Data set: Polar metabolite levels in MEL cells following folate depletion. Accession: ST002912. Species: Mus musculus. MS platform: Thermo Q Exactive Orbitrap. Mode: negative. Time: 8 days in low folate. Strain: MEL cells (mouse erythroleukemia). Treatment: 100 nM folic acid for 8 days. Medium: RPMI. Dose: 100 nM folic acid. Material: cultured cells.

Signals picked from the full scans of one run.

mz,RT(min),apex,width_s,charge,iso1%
272.966,6.17,5.0e4,12,-,-
137.108,6.17,4.6e4,17,-,-
402.994,6.17,2.9e4,6,-,-
154.015,6.20,8.4e4,50,-,-
332.985,6.20,5.2e4,12,-,-
88.996,6.20,3.7e4,23,-,-
198.966,6.20,3.1e4,10,-,-
130.999,6.22,6.4e4,46,-,-
124.988,6.22,6.2e4,12,-,-
128.970,6.22,6.0e4,24,-,-
398.059,6.22,4.5e4,17,-,-
387.019,6.24,1.6e5,32,-,-
208.047,6.24,8.2e4,30,-,-
469.011,6.24,7.5e4,22,-,-
353.037,6.24,7.2e4,32,-,-
384.983,6.24,5.3e4,10,-,-
131.026,6.24,4.6e4,46,-,-
200.021,6.27,3.8e5,71,-,-
190.008,6.27,1.4e5,24,-,-
517.213,6.27,1.1e5,27,-,-
400.034,6.27,8.0e4,22,-,-
128.980,6.27,6.4e4,32,-,-
363.022,6.27,6.4e4,26,-,-
346.043,6.27,4.5e4,37,-,-
194.992,6.29,5.3e5,29,-,-
100.004,6.29,3.7e5,58,-,-
379.017,6.29,2.3e5,33,-,-
217.017,6.29,2.1e5,52,-,-
290.946,6.29,1.7e5,23,-,-
100.012,6.29,1.7e5,37,-,-
127.004,6.29,1.6e5,26,-,-
393.039,6.29,1.4e5,22,-,-
73.030,6.29,1.3e5,38,-,-
389.018,6.29,1.2e5,26,-,-
138.020,6.29,1.0e5,45,-,-
221.013,6.29,9.4e4,13,-,-
503.197,6.29,9.3e4,17,-,-
377.055,6.29,9.0e4,20,-,-
144.007,6.29,8.2e4,33,-,-
399.042,6.29,7.3e4,22,-,-
154.999,6.29,6.4e4,35,-,-
173.027,6.29,6.3e4,63,-,-
429.153,6.29,5.5e4,37,-,-
216.020,6.29,5.3e4,36,-,-
245.007,6.29,3.0e4,14,-,-
148.034,6.32,4.3e5,32,-,-
390.050,6.32,3.6e5,32,-,-
115.004,6.32,3.0e5,45,-,-
131.024,6.32,2.8e5,37,-,-
373.023,6.32,2.5e5,30,-,-
256.992,6.32,1.7e5,27,-,-
308.987,6.32,1.2e5,24,-,-
133.015,6.32,1.1e5,43,-,-
149.034,6.32,1.0e5,20,-,-
389.054,6.32,9.9e4,26,-,-
325.019,6.32,8.1e4,23,-,-
228.010,6.32,7.8e4,32,-,-
275.041,6.32,7.1e4,12,-,-
113.996,6.32,6.1e4,14,-,-
156.999,6.32,6.0e4,88,-,-
327.058,6.32,5.3e4,40,-,-
343.029,6.32,4.9e4,35,-,-
118.023,6.32,4.9e4,22,-,-
580.982,6.32,4.9e4,10,-,-
337.042,6.32,4.8e4,38,-,-
250.987,6.32,4.8e4,20,-,-
288.930,6.32,4.5e4,55,-,-
583.062,6.32,4.0e4,16,-,-
185.083,6.32,3.3e4,13,-,-
281.016,6.34,3.4e5,23,1,19
199.013,6.34,2.5e5,37,-,-
226.013,6.34,1.9e5,48,-,-
114.936,6.34,1.2e5,30,-,-
150.040,6.34,1.1e5,23,-,-
216.015,6.34,1.1e5,50,-,-
152.036,6.34,9.4e4,30,-,-
487.022,6.34,9.2e4,16,-,-
166.997,6.34,9.0e4,24,-,-
156.054,6.34,8.8e4,19,-,-
457.176,6.34,8.8e4,27,-,-
281.052,6.34,8.4e4,20,-,-
112.004,6.34,6.8e4,45,-,-
156.005,6.34,6.3e4,29,-,-
293.035,6.34,5.8e4,23,-,-
155.023,6.34,5.7e4,37,-,-
349.060,6.34,5.5e4,23,-,-
280.068,6.34,5.5e4,26,-,-
565.008,6.34,4.9e4,22,-,-
270.987,6.34,4.8e4,27,-,-
367.016,6.34,4.4e4,39,-,-
313.019,6.34,3.8e4,23,-,-
171.030,6.34,3.6e4,27,-,-
210.966,6.34,3.5e4,19,-,-
401.059,6.36,5.3e5,30,1,16
321.047,6.36,3.7e5,27,1,13
214.120,6.36,3.6e5,22,-,-
369.009,6.36,3.2e5,27,-,-
307.049,6.36,2.9e5,22,-,-
382.064,6.36,2.2e5,33,-,-
408.048,6.36,2.1e5,13,-,-
118.015,6.36,2.1e5,30,-,-
152.981,6.36,1.7e5,32,-,-
103.004,6.36,1.4e5,36,-,-
151.002,6.36,1.2e5,23,-,-
129.016,6.36,9.6e4,23,-,-
124.988,6.36,8.5e4,26,-,-
287.006,6.36,8.2e4,19,-,-
129.069,6.36,7.9e4,23,-,-
418.045,6.36,7.9e4,17,-,-
354.961,6.36,7.2e4,32,-,-
335.044,6.36,5.3e4,16,-,-
210.034,6.36,4.8e4,38,-,-
362.042,6.36,4.4e4,23,-,-
481.066,6.36,4.4e4,14,-,-
230.998,6.36,4.3e4,49,-,-
255.013,6.39,2.8e5,57,-,-
218.031,6.39,1.7e5,30,-,-
392.049,6.39,1.5e5,27,1,27
191.011,6.39,1.4e5,14,-,-
129.068,6.39,7.4e4,27,-,-
300.018,6.39,7.1e4,20,-,-
385.026,6.39,6.8e4,24,-,-
251.041,6.39,6.1e4,32,-,-
385.004,6.39,6.0e4,22,-,-
129.059,6.39,5.9e4,45,-,-
195.995,6.39,5.9e4,30,-,-
531.228,6.39,5.4e4,16,-,-
140.036,6.39,4.4e4,271,-,-
191.091,6.39,3.7e4,36,-,-
91.745,6.39,3.4e4,32,-,-
84.993,6.39,2.8e4,13,-,-
135.971,6.41,4.3e5,149,-,-
250.057,6.41,1.5e5,36,-,-
127.999,6.41,1.2e5,35,-,-
178.044,6.41,9.7e4,70,-,-
372.027,6.41,9.0e4,20,-,-
405.030,6.41,8.0e4,32,-,-
485.205,6.41,8.0e4,19,-,-
388.022,6.41,7.7e4,16,-,-
306.052,6.41,7.1e4,22,-,-
128.971,6.41,7.0e4,19,-,-
386.035,6.41,6.9e4,24,-,-
190.932,6.41,4.7e4,33,-,-
213.187,6.41,4.2e4,38,-,-
118.999,6.41,4.0e4,7,-,-
190.950,6.41,3.9e4,30,-,-
207.015,6.41,3.9e4,19,-,-
111.013,6.41,3.2e4,7,-,-
170.083,6.41,3.1e4,33,-,-
112.012,6.44,3.0e5,39,-,-
355.053,6.44,2.4e5,42,-,-
116.983,6.44,2.3e5,30,-,-
365.057,6.44,1.4e5,30,-,-
263.041,6.44,1.2e5,26,-,-
408.061,6.44,1.1e5,33,-,-
313.005,6.44,9.1e4,26,-,-
381.080,6.44,7.2e4,24,-,-
136.992,6.44,7.1e4,17,-,-
251.018,6.44,6.2e4,32,-,-
321.067,6.44,6.1e4,39,-,-
352.214,6.44,5.5e4,48,-,-
225.065,6.44,4.8e4,26,-,-
176.028,6.44,3.9e4,20,-,-
332.985,6.44,3.5e4,12,-,-
119.035,6.46,4.8e5,24,-,-
71.014,6.46,4.2e5,36,-,-
363.039,6.46,1.4e5,29,-,-
115.021,6.46,7.9e4,32,-,-
128.981,6.46,6.1e4,25,-,-
166.044,6.46,4.5e4,30,-,-
281.028,6.46,4.5e4,29,-,-
191.011,6.48,1.1e5,19,-,-
162.041,6.48,9.9e4,27,-,-
212.018,6.48,7.8e4,30,-,-
164.057,6.48,5.6e4,24,-,-
113.025,6.48,4.5e4,45,-,-
129.030,6.48,4.3e4,16,-,-
348.980,6.48,3.6e4,36,-,-
181.012,6.51,1.7e5,54,-,-
125.900,6.51,9.0e4,20,-,-
261.043,6.51,6.5e4,32,-,-
451.012,6.51,6.0e4,46,-,-
259.964,6.51,3.3e4,23,-,-
123.008,6.51,3.0e4,13,-,-
274.021,6.51,3.0e4,13,-,-
153.055,6.53,8.1e4,23,-,-
100.041,6.53,7.8e4,20,-,-
103.023,6.53,6.2e4,26,-,-
182.989,6.53,6.1e4,48,-,-
179.015,6.53,4.7e4,38,-,-
113.996,6.53,3.6e4,13,-,-
209.990,6.53,3.0e4,12,-,-
186.046,6.56,3.2e5,42,-,-
356.056,6.56,3.6e4,28,-,-
232.925,6.56,3.0e4,16,-,-
157.051,6.56,3.0e4,9,-,-
127.077,6.56,2.8e4,17,-,-
220.083,6.58,1.1e5,23,-,-
191.012,6.58,7.6e4,30,-,-
137.025,6.58,3.8e4,45,-,-
